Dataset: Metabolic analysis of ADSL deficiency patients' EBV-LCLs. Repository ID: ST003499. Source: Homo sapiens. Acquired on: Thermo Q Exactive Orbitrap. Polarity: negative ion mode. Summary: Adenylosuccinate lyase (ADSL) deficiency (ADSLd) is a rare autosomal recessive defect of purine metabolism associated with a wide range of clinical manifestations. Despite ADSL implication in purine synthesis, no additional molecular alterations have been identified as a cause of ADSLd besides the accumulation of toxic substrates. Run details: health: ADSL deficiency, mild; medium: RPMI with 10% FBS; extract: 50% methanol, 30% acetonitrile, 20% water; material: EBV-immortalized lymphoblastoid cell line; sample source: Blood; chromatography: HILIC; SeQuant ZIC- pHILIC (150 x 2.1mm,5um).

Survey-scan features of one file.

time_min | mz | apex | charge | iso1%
9.10 | 209.067 | 7.2e4 | - | -
9.12 | 123.993 | 2.2e5 | - | -
9.12 | 290.088 | 1.5e5 | - | -
9.12 | 201.077 | 1.4e5 | - | -
9.12 | 219.186 | 1.2e5 | - | -
9.12 | 277.145 | 7.2e4 | - | -
9.14 | 80.012 | 3.7e5 | - | -
9.14 | 308.099 | 2.7e5 | - | -
9.14 | 74.025 | 2.2e5 | - | -
9.14 | 247.982 | 1.5e5 | - | -
9.14 | 457.994 | 1.3e5 | - | -
9.14 | 229.972 | 1.3e5 | - | -
9.14 | 215.093 | 1.2e5 | - | -
9.14 | 123.998 | 1.1e5 | - | -
9.14 | 376.950 | 7.8e4 | - | -
9.14 | 416.961 | 6.1e4 | - | -
9.14 | 186.077 | 5.7e4 | - | -
9.14 | 255.088 | 5.2e4 | - | -
9.14 | 306.086 | 5.2e4 | - | -
9.16 | 79.957 | 2.3e5 | - | -
9.16 | 120.046 | 7.7e4 | - | -
9.16 | 176.056 | 7.4e4 | - | -
9.16 | 272.063 | 5.7e4 | - | -
9.18 | 124.002 | 6.2e5 | - | -
9.18 | 203.834 | 1.6e5 | - | -
9.18 | 167.071 | 5.3e4 | - | -
9.20 | 334.082 | 4.6e5 | 1 | 12
9.20 | 207.990 | 3.5e5 | - | -
9.20 | 124.013 | 3.1e5 | - | -
9.20 | 123.999 | 2.7e5 | - | -
9.20 | 124.016 | 1.7e5 | - | -
9.20 | 240.144 | 1.2e5 | - | -
9.20 | 216.831 | 1.1e5 | - | -
9.20 | 159.103 | 7.2e4 | - | -
9.20 | 211.098 | 6.0e4 | - | -
9.20 | 109.041 | 5.0e4 | - | -
9.22 | 125.900 | 3.6e5 | - | -
9.22 | 80.965 | 3.1e5 | - | -
9.22 | 79.957 | 2.8e5 | - | -
9.22 | 298.972 | 2.7e5 | - | -
9.22 | 146.046 | 2.5e5 | - | -
9.22 | 299.969 | 2.4e5 | - | -
9.22 | 396.019 | 1.1e5 | - | -
9.22 | 305.045 | 1.1e5 | - | -
9.22 | 99.009 | 9.7e4 | - | -
9.22 | 143.916 | 9.1e4 | - | -
9.22 | 244.119 | 7.6e4 | - | -
9.22 | 482.092 | 5.0e4 | - | -
9.24 | 130.051 | 5.2e5 | - | -
9.24 | 335.096 | 2.9e5 | - | -
9.24 | 499.052 | 1.7e5 | - | -
9.24 | 646.048 | 1.2e5 | - | -
9.24 | 94.993 | 7.4e4 | - | -
9.24 | 121.992 | 6.3e4 | - | -
9.24 | 771.063 | 5.8e4 | - | -
9.27 | 521.034 | 2.4e5 | - | -
9.27 | 543.016 | 2.0e5 | - | -
9.27 | 690.012 | 7.0e4 | - | -
9.27 | 165.996 | 6.9e4 | - | -
9.27 | 624.067 | 6.2e4 | - | -
9.29 | 123.994 | 3.1e5 | - | -
9.29 | 219.185 | 1.1e5 | - | -
9.29 | 197.975 | 9.8e4 | - | -
9.29 | 357.940 | 8.0e4 | - | -
9.29 | 225.077 | 7.0e4 | - | -
9.29 | 793.046 | 6.6e4 | - | -
9.29 | 523.029 | 6.3e4 | - | -
9.29 | 137.001 | 5.0e4 | - | -
9.31 | 125.004 | 3.4e5 | - | -
9.31 | 124.022 | 3.3e5 | - | -
9.31 | 145.062 | 1.2e5 | - | -
9.31 | 199.098 | 8.6e4 | - | -
9.31 | 226.109 | 7.0e4 | - | -
9.31 | 711.995 | 6.1e4 | - | -
9.33 | 123.993 | 4.5e5 | - | -
9.33 | 375.950 | 4.1e5 | - | -
9.33 | 124.020 | 3.8e5 | - | -
9.33 | 418.001 | 3.1e5 | - | -
9.33 | 564.998 | 1.5e5 | - | -
9.33 | 213.052 | 1.2e5 | - | -
9.33 | 124.025 | 1.1e5 | - | -
9.33 | 668.031 | 1.1e5 | - | -
9.33 | 219.142 | 7.9e4 | - | -
9.33 | 313.051 | 7.7e4 | - | -
9.33 | 106.981 | 6.6e4 | - | -
9.33 | 329.103 | 5.3e4 | - | -
9.35 | 304.071 | 4.4e5 | 1 | 10
9.35 | 310.997 | 2.5e5 | - | -
9.35 | 345.098 | 1.6e5 | - | -
9.35 | 124.024 | 1.5e5 | - | -
9.35 | 139.051 | 6.3e4 | - | -
9.37 | 377.947 | 7.3e4 | - | -
9.37 | 169.062 | 6.3e4 | - | -
9.37 | 523.965 | 6.0e4 | - | -
9.37 | 92.996 | 5.3e4 | - | -
9.37 | 297.134 | 5.1e4 | - | -
9.39 | 115.040 | 4.6e5 | - | -
9.39 | 125.900 | 3.3e5 | - | -
9.39 | 223.109 | 7.5e4 | - | -
9.39 | 194.049 | 7.2e4 | - | -
9.41 | 208.985 | 2.8e5 | - | -
9.41 | 376.968 | 1.7e5 | - | -
9.41 | 436.114 | 6.3e4 | - | -
9.41 | 127.015 | 5.4e4 | - | -
9.43 | 269.964 | 2.2e5 | - | -
9.43 | 335.936 | 9.8e4 | - | -
9.45 | 364.093 | 3.0e5 | - | -
9.45 | 215.033 | 1.2e5 | - | -
9.45 | 375.929 | 6.9e4 | - | -
9.45 | 264.161 | 6.7e4 | - | -
9.45 | 219.161 | 5.2e4 | - | -
9.47 | 76.970 | 3.5e5 | - | -
9.47 | 277.048 | 3.3e5 | - | -
9.47 | 321.050 | 9.7e4 | - | -
9.47 | 242.052 | 9.5e4 | - | -
9.47 | 317.040 | 6.2e4 | - | -
9.47 | 298.114 | 6.2e4 | - | -
9.47 | 383.012 | 5.9e4 | - | -
9.47 | 349.163 | 5.2e4 | - | -
9.47 | 251.148 | 5.1e4 | - | -
9.49 | 128.035 | 6.8e5 | 1 | 7
9.49 | 124.122 | 3.7e5 | - | -
9.49 | 254.026 | 1.2e5 | - | -
9.49 | 226.039 | 8.2e4 | - | -
9.49 | 94.977 | 6.8e4 | - | -
9.49 | 190.016 | 5.7e4 | - | -
9.49 | 127.051 | 5.2e4 | - | -
9.49 | 160.849 | 5.1e4 | - | -
9.52 | 73.030 | 4.7e5 | - | -
9.52 | 125.900 | 3.3e5 | - | -
9.52 | 193.072 | 1.5e5 | - | -
9.52 | 250.037 | 9.7e4 | - | -
9.52 | 261.109 | 9.7e4 | - | -
9.52 | 260.980 | 8.6e4 | - | -
9.52 | 258.982 | 8.0e4 | - | -
9.52 | 159.030 | 8.0e4 | - | -
9.52 | 306.013 | 5.5e4 | - | -
9.52 | 192.025 | 5.1e4 | - | -
9.54 | 304.016 | 5.9e5 | - | -
9.54 | 310.115 | 4.7e5 | 1 | 11
9.54 | 283.091 | 3.5e5 | - | -
9.54 | 305.016 | 8.4e4 | - | -
9.54 | 463.195 | 6.3e4 | - | -
9.54 | 158.046 | 6.2e4 | - | -
9.56 | 170.043 | 4.3e5 | - | -
9.56 | 214.033 | 2.1e5 | - | -
9.56 | 170.102 | 1.2e5 | - | -
9.56 | 219.186 | 1.2e5 | - | -
9.56 | 370.136 | 1.2e5 | - | -
9.56 | 341.980 | 9.0e4 | - | -
9.56 | 194.059 | 7.6e4 | - | -
9.58 | 74.991 | 1.2e5 | - | -
9.58 | 215.028 | 9.7e4 | - | -
9.58 | 276.008 | 9.0e4 | - | -
9.58 | 114.936 | 8.9e4 | - | -
9.58 | 192.088 | 8.7e4 | - | -
9.58 | 94.991 | 7.7e4 | - | -
9.58 | 154.037 | 6.9e4 | - | -
9.58 | 231.099 | 6.0e4 | - | -
9.58 | 209.082 | 5.6e4 | - | -
9.60 | 103.015 | 7.4e4 | - | -
9.60 | 140.986 | 6.4e4 | - | -
9.60 | 183.066 | 6.0e4 | - | -
9.60 | 227.129 | 5.8e4 | - | -
9.60 | 216.088 | 5.7e4 | - | -
9.60 | 337.906 | 5.2e4 | - | -
9.62 | 164.035 | 2.8e5 | - | -
9.62 | 283.102 | 1.0e5 | - | -
9.62 | 221.067 | 7.5e4 | - | -
9.62 | 283.078 | 6.4e4 | - | -
9.62 | 241.108 | 5.9e4 | - | -
9.62 | 125.061 | 5.5e4 | - | -
9.62 | 123.045 | 5.1e4 | - | -
9.64 | 302.073 | 3.9e5 | 1 | 13
9.64 | 319.004 | 1.4e5 | - | -
9.64 | 409.184 | 7.0e4 | - | -
9.64 | 220.083 | 6.2e4 | - | -
9.64 | 219.088 | 5.6e4 | - | -
9.66 | 239.077 | 2.9e5 | - | -
9.66 | 149.045 | 1.7e5 | - | -
9.66 | 275.054 | 1.7e5 | - | -
9.66 | 239.093 | 5.2e4 | - | -
9.68 | 394.147 | 1.7e5 | - | -
9.68 | 288.120 | 1.6e5 | - | -
9.68 | 242.104 | 1.4e5 | - | -
9.68 | 298.001 | 1.1e5 | - | -
9.68 | 262.006 | 1.0e5 | - | -
9.68 | 162.077 | 9.7e4 | - | -
9.68 | 205.072 | 7.4e4 | - | -
9.68 | 358.136 | 5.9e4 | - | -
9.68 | 341.991 | 5.3e4 | - | -
9.70 | 152.044 | 5.0e5 | - | -
9.70 | 192.037 | 2.5e5 | - | -
9.70 | 258.009 | 2.0e5 | - | -
9.70 | 283.113 | 1.4e5 | - | -
9.70 | 176.044 | 1.3e5 | - | -
9.70 | 112.052 | 1.3e5 | - | -
9.70 | 321.002 | 1.2e5 | - | -
9.70 | 83.036 | 8.4e4 | - | -
9.70 | 99.020 | 6.7e4 | - | -
9.70 | 341.150 | 6.7e4 | - | -
9.70 | 411.090 | 5.8e4 | - | -
9.70 | 343.064 | 5.0e4 | - | -
9.70 | 134.973 | 5.0e4 | - | -
9.72 | 96.977 | 4.2e5 | - | -
9.72 | 117.929 | 1.1e5 | - | -
9.72 | 214.045 | 9.6e4 | - | -
9.72 | 192.911 | 9.5e4 | - | -
9.72 | 181.072 | 7.6e4 | - | -
9.72 | 174.962 | 6.8e4 | - | -
9.75 | 125.900 | 3.5e5 | - | -
9.75 | 159.066 | 2.0e5 | - | -
9.75 | 328.028 | 8.5e4 | - | -
9.75 | 137.036 | 8.4e4 | - | -
9.75 | 114.936 | 7.3e4 | - | -
9.75 | 269.103 | 6.1e4 | - | -
9.75 | 172.062 | 5.5e4 | - | -
9.75 | 94.972 | 5.3e4 | - | -
9.75 | 266.741 | 5.1e4 | - | -
9.77 | 171.006 | 3.8e5 | - | -
9.77 | 197.022 | 7.3e4 | - | -
9.79 | 318.096 | 7.0e5 | 1 | 11
9.79 | 261.064 | 6.5e4 | - | -
9.79 | 253.145 | 5.9e4 | - | -
9.79 | 109.029 | 5.5e4 | - | -
9.81 | 154.947 | 6.1e5 | - | -
9.81 | 155.066 | 2.3e5 | - | -
9.81 | 594.063 | 1.5e5 | - | -
9.81 | 116.960 | 7.3e4 | - | -
9.81 | 219.208 | 6.8e4 | - | -
9.83 | 241.012 | 1.0e5 | - | -
9.83 | 94.993 | 8.1e4 | - | -
9.83 | 256.096 | 6.8e4 | - | -
9.85 | 348.097 | 2.6e5 | - | -
9.85 | 285.537 | 2.6e5 | 2 | 21
9.85 | 166.957 | 1.3e5 | - | -
9.85 | 199.007 | 1.0e5 | - | -
9.85 | 141.056 | 8.4e4 | - | -
9.85 | 160.061 | 5.3e4 | - | -
9.85 | 219.157 | 5.0e4 | - | -
9.87 | 76.970 | 4.1e5 | - | -
9.87 | 162.960 | 3.6e5 | - | -
9.87 | 359.956 | 1.5e5 | - | -
9.87 | 233.924 | 9.9e4 | - | -
9.87 | 285.064 | 9.9e4 | - | -
9.87 | 282.977 | 9.4e4 | - | -
9.87 | 249.109 | 8.7e4 | - | -
9.87 | 155.947 | 7.3e4 | - | -
9.87 | 203.093 | 6.2e4 | - | -
9.89 | 195.906 | 2.3e5 | - | -
9.89 | 239.014 | 1.8e5 | - | -
9.89 | 272.883 | 1.8e5 | - | -
9.89 | 254.882 | 1.3e5 | - | -
9.89 | 192.990 | 1.2e5 | - | -
9.89 | 146.966 | 1.2e5 | - | -
9.89 | 359.934 | 7.9e4 | - | -
9.89 | 344.979 | 6.6e4 | - | -
9.89 | 229.083 | 5.7e4 | - | -
9.89 | 210.932 | 5.3e4 | - | -
9.89 | 213.977 | 5.2e4 | - | -
9.89 | 119.976 | 5.1e4 | - | -
9.89 | 159.103 | 5.0e4 | - | -
9.91 | 174.955 | 3.4e5 | - | -
9.91 | 148.005 | 2.1e5 | - | -
9.91 | 208.935 | 1.2e5 | - | -
9.91 | 191.995 | 9.7e4 | - | -
9.91 | 283.974 | 8.8e4 | - | -
9.91 | 331.072 | 8.6e4 | - | -
9.91 | 110.008 | 8.2e4 | - | -
9.91 | 231.987 | 8.0e4 | - | -
9.91 | 234.922 | 7.5e4 | - | -
9.91 | 140.035 | 6.2e4 | - | -
9.91 | 329.103 | 6.0e4 | - | -
9.91 | 267.072 | 5.3e4 | - | -
9.91 | 288.076 | 5.1e4 | - | -
9.94 | 232.925 | 6.1e5 | - | -
9.94 | 105.936 | 5.2e5 | - | -
9.94 | 173.957 | 4.6e5 | - | -
9.94 | 253.969 | 2.1e5 | - | -
9.94 | 235.954 | 2.0e5 | - | -
9.94 | 156.943 | 1.3e5 | - | -
9.94 | 319.941 | 1.3e5 | - | -
9.94 | 313.931 | 9.5e4 | - | -
9.94 | 224.763 | 8.8e4 | - | -
9.94 | 94.978 | 8.3e4 | - | -
9.94 | 160.949 | 5.6e4 | - | -
9.94 | 262.908 | 5.1e4 | - | -
9.94 | 347.103 | 5.1e4 | - | -
9.94 | 251.148 | 5.1e4 | - | -
9.96 | 197.057 | 7.4e4 | - | -
9.96 | 312.011 | 7.2e4 | - | -
9.96 | 310.902 | 6.5e4 | - | -
9.96 | 425.906 | 5.5e4 | - | -
9.96 | 94.990 | 5.4e4 | - | -
9.96 | 400.868 | 5.3e4 | - | -
9.98 | 76.970 | 3.6e5 | - | -
9.98 | 80.917 | 2.8e5 | - | -
9.98 | 78.919 | 2.6e5 | - | -
9.98 | 252.884 | 1.3e5 | - | -
9.98 | 140.978 | 9.7e4 | - | -
9.98 | 206.950 | 9.7e4 | - | -
9.98 | 334.897 | 9.1e4 | - | -
10.00 | 73.029 | 4.8e5 | - | -
10.00 | 228.932 | 2.9e5 | - | -
10.00 | 193.035 | 1.9e5 | - | -
10.00 | 188.939 | 1.6e5 | - | -
10.00 | 122.968 | 1.4e5 | - | -
10.00 | 294.904 | 1.1e5 | - | -
10.00 | 196.054 | 7.5e4 | - | -
10.00 | 222.915 | 6.4e4 | - | -
10.00 | 154.051 | 5.2e4 | - | -
10.02 | 219.167 | 1.0e5 | - | -
10.02 | 378.973 | 9.1e4 | - | -
10.04 | 276.064 | 1.6e5 | - | -
10.04 | 313.001 | 1.3e5 | - | -
10.04 | 219.140 | 5.6e4 | - | -
10.04 | 94.971 | 5.1e4 | - | -
10.06 | 131.046 | 6.4e5 | - | -
10.06 | 98.025 | 4.4e5 | - | -
10.06 | 76.970 | 3.6e5 | - | -
10.06 | 125.900 | 3.4e5 | - | -
10.06 | 273.008 | 2.5e5 | - | -
10.06 | 397.005 | 9.1e4 | - | -
10.06 | 298.047 | 6.5e4 | - | -
10.06 | 211.061 | 5.6e4 | - | -
10.08 | 207.036 | 5.6e5 | - | -
10.08 | 230.039 | 2.3e5 | - | -
10.08 | 116.035 | 1.3e5 | - | -
10.08 | 322.114 | 8.8e4 | - | -
10.08 | 325.126 | 6.8e4 | - | -
10.10 | 403.556 | 2.4e5 | 2 | 30
10.10 | 357.077 | 2.3e5 | - | -
10.10 | 219.187 | 1.1e5 | - | -
10.10 | 251.026 | 7.3e4 | - | -
10.10 | 334.106 | 7.0e4 | - | -
10.10 | 166.040 | 6.0e4 | - | -
10.13 | 335.095 | 4.4e5 | 1 | 15
10.13 | 239.077 | 3.3e5 | - | -
10.13 | 145.045 | 2.7e5 | - | -
10.13 | 808.119 | 1.2e5 | 1 | 39
10.13 | 366.152 | 1.0e5 | - | -
10.13 | 207.830 | 6.2e4 | - | -
10.13 | 253.108 | 5.2e4 | - | -
10.15 | 145.073 | 1.6e5 | - | -
10.15 | 503.147 | 1.4e5 | - | -
10.15 | 88.049 | 8.7e4 | - | -
10.15 | 243.027 | 8.3e4 | - | -
10.15 | 137.024 | 8.1e4 | - | -
10.15 | 329.087 | 7.1e4 | - | -
10.15 | 218.067 | 5.9e4 | - | -
10.17 | 125.900 | 4.3e5 | - | -
10.17 | 145.054 | 3.9e5 | - | -
10.17 | 524.201 | 1.2e5 | - | -
10.17 | 145.092 | 1.0e5 | - | -
10.17 | 475.147 | 8.9e4 | - | -
10.17 | 504.146 | 8.4e4 | - | -
10.17 | 383.194 | 8.3e4 | - | -
10.17 | 213.050 | 6.8e4 | - | -
10.17 | 692.254 | 6.4e4 | - | -
10.19 | 145.043 | 6.7e5 | - | -
10.19 | 145.069 | 5.3e5 | - | -
10.19 | 145.077 | 3.6e5 | - | -
10.19 | 386.150 | 1.9e5 | - | -
10.19 | 109.041 | 1.7e5 | - | -
10.19 | 817.267 | 1.6e5 | - | -
10.19 | 95.025 | 1.6e5 | - | -
10.19 | 145.086 | 1.5e5 | - | -
10.19 | 219.164 | 1.2e5 | - | -
10.19 | 94.993 | 9.8e4 | - | -
10.19 | 803.250 | 8.8e4 | - | -
10.19 | 149.061 | 8.4e4 | - | -
10.19 | 225.796 | 7.0e4 | - | -
10.21 | 125.036 | 5.4e5 | - | -
10.21 | 649.216 | 4.0e5 | 1 | 23
10.21 | 356.150 | 3.4e5 | - | -
10.21 | 201.019 | 2.8e5 | - | -
10.21 | 97.041 | 1.8e5 | - | -
10.21 | 265.021 | 1.5e5 | - | -
10.21 | 269.140 | 6.3e4 | - | -
10.23 | 229.044 | 5.7e5 | - | -
10.23 | 73.029 | 5.2e5 | - | -
10.23 | 101.072 | 4.1e5 | - | -
10.23 | 635.201 | 2.3e5 | - | -
10.23 | 107.025 | 2.3e5 | - | -
10.23 | 243.039 | 1.3e5 | - | -
10.23 | 131.040 | 1.3e5 | - | -
10.23 | 183.018 | 1.0e5 | - | -
10.23 | 115.023 | 7.5e4 | - | -
10.23 | 144.078 | 7.2e4 | - | -
10.25 | 147.030 | 7.3e5 | - | -
10.25 | 371.131 | 1.9e5 | - | -
10.25 | 205.832 | 1.6e5 | - | -
10.25 | 433.072 | 1.1e5 | - | -
10.25 | 109.029 | 8.8e4 | - | -
10.27 | 277.115 | 7.0e5 | 1 | 12
10.27 | 145.082 | 4.0e5 | - | -
10.27 | 467.149 | 3.2e5 | 1 | 25
10.27 | 95.025 | 2.5e5 | - | -
10.27 | 129.039 | 2.5e5 | - | -
10.27 | 145.040 | 1.9e5 | - | -
